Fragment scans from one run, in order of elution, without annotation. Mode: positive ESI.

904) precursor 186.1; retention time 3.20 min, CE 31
110.1 999
111.2 83
123.1 151
125.1 46
126.1 104
130.2 46
139.2 149
140.2 102
141.1 55
143.0 62
149.2 97
151.1 58
153.2 54
154.2 50
157.1 155
158.2 49
167.0 844
168.2 427
169.1 558
170.1 145

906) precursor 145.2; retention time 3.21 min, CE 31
85.1 999
86.2 60
89.1 188
99.2 82
103.2 46
126.3 60
127.1 656

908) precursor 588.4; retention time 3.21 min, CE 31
530.0 92
562.9 999

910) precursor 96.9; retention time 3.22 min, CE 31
55.2 537
67.2 103
69.1 960
79.1 999
97.2 48

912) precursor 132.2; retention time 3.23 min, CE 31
86.1 999

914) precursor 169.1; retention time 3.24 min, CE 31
150.1 731
151.1 999

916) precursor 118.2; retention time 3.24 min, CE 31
72.1 999

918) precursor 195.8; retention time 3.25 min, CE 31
164.0 999
177.1 54
178.1 48

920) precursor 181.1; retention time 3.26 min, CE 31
133.2 660
134.1 999
135.1 251
149.0 946
152.1 57
162.1 838
163.1 692
164.1 90

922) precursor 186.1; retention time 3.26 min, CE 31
95.2 44
110.2 817
111.2 105
120.0 43
123.1 215
125.1 44
126.1 85
139.1 146
140.2 363
141.1 77
143.1 90
149.2 79
151.1 123
153.0 106
154.1 110
157.0 178
158.2 86
159.1 53
167.1 999
168.2 495
169.0 994
170.0 229

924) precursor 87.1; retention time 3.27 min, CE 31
69.1 999

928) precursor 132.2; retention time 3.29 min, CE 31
86.1 999

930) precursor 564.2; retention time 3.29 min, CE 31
547.2 999

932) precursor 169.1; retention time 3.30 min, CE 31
137.0 52
141.2 50
150.1 691
151.1 999

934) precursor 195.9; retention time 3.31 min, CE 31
164.0 999
177.1 159
178.1 74

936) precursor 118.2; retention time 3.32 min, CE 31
72.1 999

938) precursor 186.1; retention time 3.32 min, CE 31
110.1 921
111.2 155
123.2 152
125.1 41
126.1 102
139.1 168
140.1 91
141.1 90
143.0 90
149.1 101
150.2 49
151.1 105
153.1 72
154.0 66
157.1 159
159.2 50
167.1 999
168.2 438
169.0 799
170.1 170

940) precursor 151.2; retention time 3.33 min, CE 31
107.1 59
123.1 999
124.1 394

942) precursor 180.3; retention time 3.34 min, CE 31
105.2 64
121.2 47
123.1 41
132.2 43
133.1 662
134.1 999
135.1 252
138.2 61
151.0 64
152.1 92
161.0 104
162.2 156
163.1 229

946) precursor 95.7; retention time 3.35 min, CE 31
63.2 159
67.1 999
68.1 582
79.3 102
81.1 57

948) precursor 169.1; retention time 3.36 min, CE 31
137.0 45
141.2 68
150.1 758
151.1 999

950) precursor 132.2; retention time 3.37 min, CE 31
86.1 999

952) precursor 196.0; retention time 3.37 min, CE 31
163.9 999

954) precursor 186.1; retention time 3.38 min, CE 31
110.1 940
111.1 83
123.2 149
126.1 68
138.2 53
139.2 217
140.1 118
141.1 76
142.2 40
143.0 71
149.1 80
151.1 95
153.1 103
154.1 56
157.1 174
158.1 69
167.1 999
168.2 500
169.1 658
170.1 130

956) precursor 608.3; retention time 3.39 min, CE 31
591.2 999

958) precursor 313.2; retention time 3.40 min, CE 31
149.1 56
204.9 155
295.2 51
296.1 946
304.6 999

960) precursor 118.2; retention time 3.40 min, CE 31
72.1 999

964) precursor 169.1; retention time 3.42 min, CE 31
137.0 65
141.2 54
150.1 670
151.1 999

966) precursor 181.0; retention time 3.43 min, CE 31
133.1 596
134.2 999
135.1 224
149.0 321
152.1 61
153.2 41
162.1 97
163.1 195

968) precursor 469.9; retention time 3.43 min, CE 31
393.1 53
396.2 999
397.3 190
423.1 253
424.3 76
425.1 40
426.3 50
451.3 238
452.1 265
453.2 109

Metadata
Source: Rattus norvegicus
Instrument: Thermo Q Exactive Orbitrap
Method: positive mode, reversed phase C18-PFP
Material: brain tissue
Run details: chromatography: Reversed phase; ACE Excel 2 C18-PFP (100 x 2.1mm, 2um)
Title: Cocaine administration and withdrawal
